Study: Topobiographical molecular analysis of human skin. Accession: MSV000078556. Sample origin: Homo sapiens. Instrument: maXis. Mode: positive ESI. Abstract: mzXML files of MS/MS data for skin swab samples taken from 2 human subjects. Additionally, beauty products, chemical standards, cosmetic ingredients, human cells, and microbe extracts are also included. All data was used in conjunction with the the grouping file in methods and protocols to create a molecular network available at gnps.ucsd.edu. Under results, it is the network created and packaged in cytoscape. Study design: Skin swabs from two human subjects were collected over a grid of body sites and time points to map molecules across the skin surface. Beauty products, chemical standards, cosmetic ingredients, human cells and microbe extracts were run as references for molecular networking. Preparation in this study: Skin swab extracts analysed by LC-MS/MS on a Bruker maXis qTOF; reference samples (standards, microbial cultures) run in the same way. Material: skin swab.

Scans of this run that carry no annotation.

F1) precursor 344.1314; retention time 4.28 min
| m/z | rel. int. |
|---|---|
| 91.054 | 45 |
| 105.032 | 592 |
| 106.035 | 73 |
| 125.095 | 39 |
| 163.073 | 999 |
| 164.076 | 195 |
| 171.073 | 42 |
| 177.089 | 42 |
| 211.166 | 39 |
| 307.188 | 67 |

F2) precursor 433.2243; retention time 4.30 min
| m/z | rel. int. |
|---|---|
| 125.094 | 78 |
| 171.099 | 105 |
| 227.126 | 999 |
| 245.136 | 572 |
| 246.140 | 90 |
| 397.220 | 227 |
| 398.223 | 103 |
| 399.197 | 163 |
| 415.232 | 830 |
| 416.234 | 154 |

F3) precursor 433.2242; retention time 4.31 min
| m/z | rel. int. |
|---|---|
| 189.110 | 113 |
| 201.110 | 187 |
| 227.126 | 982 |
| 228.127 | 138 |
| 245.137 | 572 |
| 397.219 | 272 |
| 398.221 | 121 |
| 399.201 | 322 |
| 415.231 | 999 |
| 416.234 | 368 |

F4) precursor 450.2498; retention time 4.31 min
| m/z | rel. int. |
|---|---|
| 135.100 | 345 |
| 207.078 | 166 |
| 209.097 | 209 |
| 227.126 | 705 |
| 245.136 | 461 |
| 281.112 | 186 |
| 397.220 | 217 |
| 398.216 | 174 |
| 415.230 | 999 |
| 416.234 | 352 |

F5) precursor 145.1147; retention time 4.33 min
| m/z | rel. int. |
|---|---|
| 96.993 | 130 |
| 97.099 | 136 |
| 103.074 | 999 |
| 104.080 | 130 |
| 109.097 | 320 |
| 115.054 | 141 |
| 115.072 | 114 |
| 117.089 | 782 |
| 126.087 | 136 |
| 127.110 | 125 |

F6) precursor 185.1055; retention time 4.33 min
| m/z | rel. int. |
|---|---|
| 95.079 | 83 |
| 97.968 | 132 |
| 105.033 | 87 |
| 109.061 | 83 |
| 125.057 | 90 |
| 145.121 | 999 |
| 153.993 | 106 |
| 156.136 | 200 |
| 157.140 | 106 |
| 183.145 | 253 |

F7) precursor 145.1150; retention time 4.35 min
| m/z | rel. int. |
|---|---|
| 97.063 | 73 |
| 103.074 | 999 |
| 104.078 | 104 |
| 105.083 | 66 |
| 109.100 | 367 |
| 110.104 | 63 |
| 115.074 | 142 |
| 117.089 | 838 |
| 127.108 | 162 |
| 128.068 | 66 |

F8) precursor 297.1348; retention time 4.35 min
| m/z | rel. int. |
|---|---|
| 105.031 | 148 |
| 107.047 | 999 |
| 108.050 | 110 |
| 133.062 | 62 |
| 159.098 | 83 |
| 177.090 | 265 |
| 178.092 | 70 |
| 195.072 | 61 |
| 257.244 | 90 |
| 279.055 | 64 |

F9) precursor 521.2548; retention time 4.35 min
| m/z | rel. int. |
|---|---|
| 160.986 | 150 |
| 177.110 | 100 |
| 179.000 | 260 |
| 183.069 | 131 |
| 197.009 | 356 |
| 201.078 | 138 |
| 237.098 | 165 |
| 377.159 | 528 |
| 395.172 | 999 |
| 396.172 | 347 |

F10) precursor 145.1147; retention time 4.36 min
| m/z | rel. int. |
|---|---|
| 103.074 | 999 |
| 104.008 | 137 |
| 109.097 | 395 |
| 115.003 | 144 |
| 115.050 | 151 |
| 115.069 | 338 |
| 117.088 | 690 |
| 122.019 | 266 |
| 127.108 | 251 |
| 141.950 | 187 |

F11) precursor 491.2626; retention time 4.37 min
| m/z | rel. int. |
|---|---|
| 111.044 | 131 |
| 129.051 | 288 |
| 133.083 | 123 |
| 147.063 | 181 |
| 177.111 | 131 |
| 201.110 | 999 |
| 202.114 | 160 |
| 329.157 | 567 |
| 401.213 | 514 |
| 402.215 | 141 |

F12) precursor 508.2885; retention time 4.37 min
| m/z | rel. int. |
|---|---|
| 124.078 | 248 |
| 133.084 | 575 |
| 177.112 | 426 |
| 201.111 | 678 |
| 329.157 | 812 |
| 401.214 | 999 |
| 402.219 | 245 |
| 419.227 | 348 |
| 505.334 | 311 |
| 506.336 | 306 |
